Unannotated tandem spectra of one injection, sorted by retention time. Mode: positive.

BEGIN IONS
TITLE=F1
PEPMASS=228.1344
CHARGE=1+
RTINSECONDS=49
69.071 34
72.081 16
73.040 24
84.081 33
85.040 146
86.097 36
96.081 46
113.035 56
113.108 161
124.076 12
129.103 14
141.102 347
169.097 178
211.108 999
228.136 37
END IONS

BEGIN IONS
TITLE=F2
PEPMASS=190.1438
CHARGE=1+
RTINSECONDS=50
55.055 13
56.050 16
57.034 57
60.045 176
67.055 163
70.066 25
71.050 21
72.045 36
86.097 13
93.070 29
95.086 999
112.112 320
113.096 450
121.008 66
121.966 14
128.107 12
130.123 812
139.018 163
144.102 11
154.123 390
167.055 14
169.052 15
172.133 313
190.144 33
END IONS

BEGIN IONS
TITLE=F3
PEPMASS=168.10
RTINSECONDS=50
54.081 9
80.946 13
84.960 12
113.963 10
116.966 89
120.081 48
122.087 16
126.972 10
130.982 143
139.982 19
140.068 11
144.998 245
168.100 999
END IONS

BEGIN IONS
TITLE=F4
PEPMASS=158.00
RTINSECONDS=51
60.987 16
78.998 165
97.008 499
102.092 11
106.992 279
111.024 16
111.969 19
121.008 15
125.003 999
129.979 16
139.018 44
148.018 17
158.003 24
END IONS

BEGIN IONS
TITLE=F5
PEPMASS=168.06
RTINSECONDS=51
77.918 25
80.946 122
116.967 347
120.081 52
121.085 32
122.088 128
126.973 35
130.982 450
139.982 180
140.068 31
144.961 27
144.997 999
150.027 36
168.063 538
END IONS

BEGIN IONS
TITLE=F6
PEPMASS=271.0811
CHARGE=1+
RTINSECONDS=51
55.019 19
57.071 20
68.998 24
69.034 84
70.066 17
81.034 21
83.013 83
85.029 59
97.029 23
107.014 26
107.050 19
109.029 62
123.008 16
127.039 21
135.044 22
137.023 127
151.002 20
153.017 18
163.038 17
165.018 57
183.029 284
185.008 252
191.035 19
209.045 845
213.044 19
227.055 999
227.078 34
271.081 830
END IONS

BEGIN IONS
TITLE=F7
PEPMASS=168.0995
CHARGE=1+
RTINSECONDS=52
50.954 10
73.992 10
80.946 49
99.044 11
116.966 150
120.081 68
122.088 42
126.956 22
130.982 281
139.982 59
140.069 14
144.960 14
144.998 483
150.027 18
159.013 16
168.100 999
END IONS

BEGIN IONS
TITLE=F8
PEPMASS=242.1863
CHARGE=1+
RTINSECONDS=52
67.055 10
69.071 45
72.938 11
73.040 12
84.081 195
85.040 101
86.097 147
90.948 10
95.049 11
96.081 45
112.076 83
113.035 26
113.108 102
113.964 12
129.102 41
141.102 141
152.143 76
158.024 28
169.097 10
180.139 9
197.165 103
225.160 925
231.899 11
242.186 999
END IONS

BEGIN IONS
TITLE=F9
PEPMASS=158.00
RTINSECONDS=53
60.987 14
78.998 157
97.008 484
102.092 13
106.992 274
111.024 15
111.969 21
121.008 15
125.003 999
129.979 12
139.018 52
148.019 14
158.003 25
END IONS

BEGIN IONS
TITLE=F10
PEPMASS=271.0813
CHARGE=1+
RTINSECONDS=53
55.019 26
57.071 15
68.998 24
69.034 67
81.034 49
83.013 99
84.081 15
85.029 94
97.029 28
107.049 21
109.029 83
123.008 26
127.039 27
135.044 17
137.023 121
151.003 19
157.013 22
163.040 45
165.018 90
167.034 18
181.050 51
183.029 287
185.008 322
187.022 15
191.034 29
209.045 910
227.055 999
271.081 874
END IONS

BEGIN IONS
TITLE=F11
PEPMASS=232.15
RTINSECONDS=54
60.082 104
69.071 27
70.074 20
71.050 10
85.029 999
86.097 348
87.100 287
144.102 23
173.081 171
178.948 19
208.959 27
END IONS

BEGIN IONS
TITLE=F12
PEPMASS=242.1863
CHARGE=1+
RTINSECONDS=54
67.055 15
69.071 37
84.081 207
85.040 81
86.097 142
96.081 29
112.076 72
113.035 35
113.108 121
129.102 38
141.102 131
152.143 60
169.097 23
180.139 10
197.165 103
225.160 924
242.186 999
END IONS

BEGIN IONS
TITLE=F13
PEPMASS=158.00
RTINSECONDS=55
60.987 14
78.998 153
97.008 484
106.992 284
111.024 22
111.969 21
112.076 11
121.008 16
125.003 999
129.979 12
139.018 49
148.019 13
158.003 25
END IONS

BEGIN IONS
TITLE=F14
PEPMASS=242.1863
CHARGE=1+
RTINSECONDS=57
67.055 14
69.071 37
84.081 217
85.040 101
86.097 148
96.081 24
112.076 73
113.035 40
113.108 120
129.102 50
141.102 156
152.144 60
169.097 39
197.165 111
225.160 943
242.186 999
END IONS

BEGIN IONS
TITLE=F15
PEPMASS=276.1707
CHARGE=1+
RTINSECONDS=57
67.055 31
84.081 254
86.097 13
91.055 372
103.055 10
112.076 67
113.035 28
120.081 229
129.102 72
130.065 63
147.092 13
174.884 9
175.087 95
186.128 44
203.083 47
214.122 10
230.139 39
231.149 98
248.149 27
252.873 9
259.144 848
276.171 999
END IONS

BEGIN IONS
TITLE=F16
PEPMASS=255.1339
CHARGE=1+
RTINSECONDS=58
56.050 24
67.055 20
67.097 11
80.050 17
82.066 54
84.082 165
94.066 119
96.081 35
120.081 46
132.081 28
133.089 52
134.097 23
143.073 27
146.097 39
148.112 713
158.097 112
160.099 19
163.123 23
175.123 999
176.107 60
213.923 39
219.113 95
237.124 148
END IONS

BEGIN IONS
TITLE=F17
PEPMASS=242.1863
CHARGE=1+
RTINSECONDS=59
67.055 20
69.071 33
84.081 225
85.040 81
86.097 152
112.076 77
113.035 33
113.108 133
114.043 9
129.103 44
141.102 141
152.143 57
169.097 34
170.105 9
180.138 9
197.165 99
225.160 834
242.186 999
END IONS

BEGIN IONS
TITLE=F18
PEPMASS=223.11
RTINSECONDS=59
73.048 238
75.028 10
91.058 160
120.081 294
133.014 18
166.086 189
169.035 21
176.986 15
177.102 79
191.001 43
192.981 47
196.975 15
207.032 210
209.012 999
214.984 14
END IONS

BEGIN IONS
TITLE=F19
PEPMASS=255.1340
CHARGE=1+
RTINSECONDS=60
55.935 12
56.050 18
67.055 11
74.024 10
80.050 10
82.066 31
84.081 185
94.066 114
96.081 30
120.081 56
131.086 16
132.081 17
133.088 48
134.096 26
143.073 15
146.096 35
147.104 11
148.112 712
158.097 122
163.123 35
175.123 999
176.107 60
183.912 11
213.923 79
219.113 101
231.933 11
237.123 140
END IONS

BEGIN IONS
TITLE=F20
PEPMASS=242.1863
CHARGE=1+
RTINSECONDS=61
67.055 18
69.071 27
70.066 16
84.081 226
85.040 95
86.097 150
112.076 76
113.035 45
113.108 147
129.103 73
141.102 127
152.144 52
169.097 31
197.165 130
208.883 10
225.160 958
242.186 999
END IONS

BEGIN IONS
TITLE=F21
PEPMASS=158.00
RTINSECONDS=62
60.987 16
78.998 153
97.008 500
106.992 271
111.024 23
111.969 17
121.008 13
125.003 999
130.065 61
139.018 46
148.019 13
158.003 22
END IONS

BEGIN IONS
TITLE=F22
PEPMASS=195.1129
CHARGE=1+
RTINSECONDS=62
70.066 473
89.060 12
98.061 239
136.048 17
195.113 999
END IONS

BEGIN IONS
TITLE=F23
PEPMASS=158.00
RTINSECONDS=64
60.988 11
78.998 147
97.008 466
106.992 280
111.024 16
111.969 13
121.008 15
125.003 999
130.065 43
139.018 51
148.018 17
158.003 19
END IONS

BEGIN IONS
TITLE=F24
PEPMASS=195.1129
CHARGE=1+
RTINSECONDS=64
67.098 6
70.066 432
89.060 10
98.061 227
135.044 7
136.047 16
138.066 8
195.113 999
END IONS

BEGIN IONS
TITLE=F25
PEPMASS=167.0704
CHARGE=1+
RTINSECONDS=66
57.034 21
57.071 15
68.998 32
79.055 35
81.071 19
84.960 57
91.055 18
93.070 33
95.050 18
97.065 34
102.971 14
103.055 25
107.050 72
110.037 23
111.044 10
121.029 14
121.065 221
121.084 44
124.052 13
125.060 999
139.018 29
143.967 10
144.001 13
149.024 51
149.060 180
167.070 914
END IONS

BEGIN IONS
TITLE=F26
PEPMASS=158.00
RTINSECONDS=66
60.987 14
78.998 161
97.008 504
106.992 280
111.024 17
111.969 20
121.008 18
125.003 999
130.065 23
139.018 48
148.018 14
158.003 23
END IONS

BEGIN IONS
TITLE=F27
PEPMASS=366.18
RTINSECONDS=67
55.055 108
69.034 22
72.082 999
81.034 22
83.050 28
110.072 50
111.045 74
118.087 20
153.055 23
156.077 29
189.076 19
217.071 22
231.086 39
259.082 21
348.165 215
366.176 262
END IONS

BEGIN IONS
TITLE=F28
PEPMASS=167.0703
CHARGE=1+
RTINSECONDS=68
57.034 27
68.998 29
79.055 25
81.071 22
84.960 12
91.055 14
93.070 19
97.065 30
103.055 21
107.050 72
110.036 24
121.065 220
124.052 21
125.060 999
149.023 11
149.060 153
167.070 881
END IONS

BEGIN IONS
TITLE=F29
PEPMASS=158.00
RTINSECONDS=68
60.988 13
78.998 141
97.008 499
106.992 282
111.024 18
111.969 21
121.008 11
125.003 999
129.979 14
130.065 21
139.018 43
158.003 27
END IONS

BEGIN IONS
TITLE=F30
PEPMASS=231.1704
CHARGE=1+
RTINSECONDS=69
55.055 25
69.071 12
70.066 19
72.082 382
86.097 999
111.045 11
116.071 17
117.075 17
118.076 17
118.086 40
132.102 22
185.165 53
231.171 105
END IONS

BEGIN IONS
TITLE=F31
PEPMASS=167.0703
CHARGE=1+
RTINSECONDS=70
57.034 20
57.071 11
68.998 25
79.055 36
81.071 17
84.960 11
91.055 14
93.070 28
95.050 13
97.066 30
103.055 24
107.050 70
110.037 21
121.065 213
124.052 13
125.060 999
149.060 175
167.070 949
END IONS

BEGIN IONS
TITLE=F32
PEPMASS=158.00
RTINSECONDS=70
60.987 14
78.998 142
95.050 10
97.008 490
106.992 286
111.024 15
111.969 18
121.008 18
125.003 999
129.979 12
130.065 12
139.018 51
158.003 30
END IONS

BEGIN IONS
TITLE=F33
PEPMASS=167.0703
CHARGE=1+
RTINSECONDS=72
57.034 30
68.998 31
79.055 34
81.071 18
84.960 26
91.055 15
93.070 28
97.065 20
103.055 26
107.050 74
110.037 22
121.065 215
124.052 17
125.060 999
149.023 20
149.060 156
167.070 892
END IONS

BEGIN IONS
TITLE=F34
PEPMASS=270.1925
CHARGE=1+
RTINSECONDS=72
60.056 27
70.066 36
71.050 30
84.082 5
85.040 10
86.097 65
98.061 178
110.060 9
112.087 5
113.108 30
127.087 7
138.128 52
141.102 31
157.109 5
166.122 41
182.165 6
183.149 153
210.161 8
211.144 404
242.197 10
253.166 86
270.193 999
END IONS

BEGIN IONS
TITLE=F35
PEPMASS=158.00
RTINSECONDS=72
60.987 16
78.998 155
84.045 17
97.008 509
106.992 276
111.023 20
111.969 17
121.008 18
125.003 999
129.979 12
139.018 48
158.003 22
END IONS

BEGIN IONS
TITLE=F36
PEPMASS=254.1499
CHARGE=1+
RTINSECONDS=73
70.066 146
98.061 103
112.076 12
122.097 10
125.071 120
167.118 145
194.129 127
195.113 999
212.139 149
254.150 751
END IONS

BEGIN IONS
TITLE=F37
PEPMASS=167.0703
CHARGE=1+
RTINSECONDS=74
57.034 23
57.071 14
68.998 22
79.055 42
81.071 15
84.960 34
91.055 13
93.070 33
95.050 11
97.065 31
103.055 15
107.050 66
110.037 25
121.065 185
124.052 26
125.060 999
139.018 16
149.023 35
149.060 162
167.070 874
END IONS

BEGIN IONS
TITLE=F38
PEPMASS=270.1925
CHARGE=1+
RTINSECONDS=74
60.056 15
67.084 10
69.071 6
70.066 38
71.050 23
85.040 15
86.097 59
98.061 168
110.060 16
112.087 10
113.108 23
138.128 44
141.103 28
165.139 10
166.123 39
182.165 13
183.149 162
210.161 14
211.144 360
225.171 6
253.166 78
270.193 999
END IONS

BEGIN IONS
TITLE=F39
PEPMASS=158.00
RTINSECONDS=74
60.987 15
78.998 143
84.045 16
97.008 481
106.992 274
111.024 18
111.969 18
121.008 16
125.003 999
129.979 12
139.018 52
148.019 14
158.003 25
END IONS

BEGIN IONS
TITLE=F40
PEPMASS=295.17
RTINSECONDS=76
69.071 97
73.048 26
84.045 22
86.097 999
91.058 75
120.081 58
136.076 35
165.055 21
166.086 27
182.081 88
225.043 163
227.022 31
231.114 25
277.118 35
295.166 118
END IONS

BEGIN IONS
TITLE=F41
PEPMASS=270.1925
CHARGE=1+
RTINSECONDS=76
60.056 17
70.066 30
71.050 14
85.040 13
86.097 48
98.061 141
110.060 17
112.087 6
113.108 26
138.128 31
141.102 22
166.122 40
182.165 6
183.149 145
210.160 12
211.144 362
253.166 87
270.192 999
END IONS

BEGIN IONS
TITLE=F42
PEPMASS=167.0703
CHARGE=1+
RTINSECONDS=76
57.034 17
57.071 13
68.998 22
79.055 35
81.071 29
84.960 55
91.055 16
93.070 23
95.050 10
97.065 29
102.971 15
103.055 14
107.050 74
110.037 16
121.029 13
121.065 213
124.052 17
125.060 999
139.018 21
149.023 54
149.060 140
167.070 885
END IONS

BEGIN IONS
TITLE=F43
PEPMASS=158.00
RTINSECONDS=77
60.987 15
78.998 157
97.008 493
106.992 284
111.023 16
111.969 14
121.008 17
125.003 999
139.018 46
148.019 11
158.003 25
END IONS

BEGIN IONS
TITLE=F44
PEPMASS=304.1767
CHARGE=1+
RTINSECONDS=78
60.056 26
70.066 48
71.050 7
72.082 12
91.055 127
98.061 199
103.055 7
112.087 6
115.087 7
120.081 94
130.065 12
149.864 6
159.113 27
170.096 8
172.075 6
172.112 21
175.087 32
180.888 12
200.107 81
208.883 8
217.134 103
226.894 31
244.144 15
245.128 420
262.155 8
280.867 10
287.150 97
304.177 999
END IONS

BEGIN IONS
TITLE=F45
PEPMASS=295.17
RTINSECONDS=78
69.071 83
73.048 15
86.097 999
91.058 58
120.081 35
136.076 32
165.055 17
166.087 14
182.081 80
225.043 126
227.022 33
277.120 17
295.166 104
END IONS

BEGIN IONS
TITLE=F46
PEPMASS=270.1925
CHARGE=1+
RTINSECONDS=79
60.056 22
69.071 6
70.066 40
71.050 12
86.097 55
96.081 6
98.061 160
110.060 18
112.087 7
113.035 6
113.108 30
138.128 39
141.102 31
157.109 11
166.122 34
182.166 12
183.149 152
210.161 10
211.144 360
242.197 15
253.166 86
270.193 999
END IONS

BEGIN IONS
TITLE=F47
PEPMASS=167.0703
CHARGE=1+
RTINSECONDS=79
57.034 27
68.998 26
79.055 53
81.071 11
84.960 109
91.055 19
93.070 38
95.050 19
97.065 31
102.971 26
103.055 18
107.050 69
107.086 25
110.037 21
121.008 20
121.028 19
121.065 203
125.060 999
139.018 45
143.967 18
149.023 98
149.060 160
167.070 934
END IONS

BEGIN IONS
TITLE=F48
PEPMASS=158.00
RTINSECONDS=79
60.987 14
78.998 155
97.008 463
102.092 10
106.992 264
111.023 18
111.969 16
121.008 19
125.003 999
139.018 54
148.019 15
158.003 20
END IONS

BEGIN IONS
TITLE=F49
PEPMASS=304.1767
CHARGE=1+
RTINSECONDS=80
60.056 23
70.066 42
72.081 14
91.055 111
98.061 175
99.068 9
112.087 7
120.081 103
130.065 22
147.092 6
159.113 8
172.076 8
172.112 39
175.087 28
180.888 10
199.123 6
200.107 81
208.882 6
216.148 8
217.134 107
226.894 24
240.223 5
244.144 12
245.128 401
287.150 86
304.177 999
END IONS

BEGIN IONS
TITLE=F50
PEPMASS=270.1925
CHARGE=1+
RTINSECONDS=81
60.056 13
70.066 85
71.050 12
86.097 58
98.061 150
110.060 31
112.087 10
113.108 29
138.128 29
141.102 27
157.109 14
165.139 9
166.123 49
183.149 185
211.144 393
224.846 7
226.069 6
242.197 41
253.166 86
270.193 999
END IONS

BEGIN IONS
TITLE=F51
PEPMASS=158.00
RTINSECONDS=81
60.987 16
78.998 149
97.008 513
106.992 278
111.024 21
111.969 12
121.008 16
125.003 999
139.018 53
148.019 14
158.003 19
END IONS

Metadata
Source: Curvularia lunata
Acquired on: Q Exactive Plus
Preparation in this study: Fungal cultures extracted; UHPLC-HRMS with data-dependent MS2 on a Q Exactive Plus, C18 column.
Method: UHPLC-HRMS ddMS2 C18 Q Exactive Plus
Data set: environmental fungi dataset 01
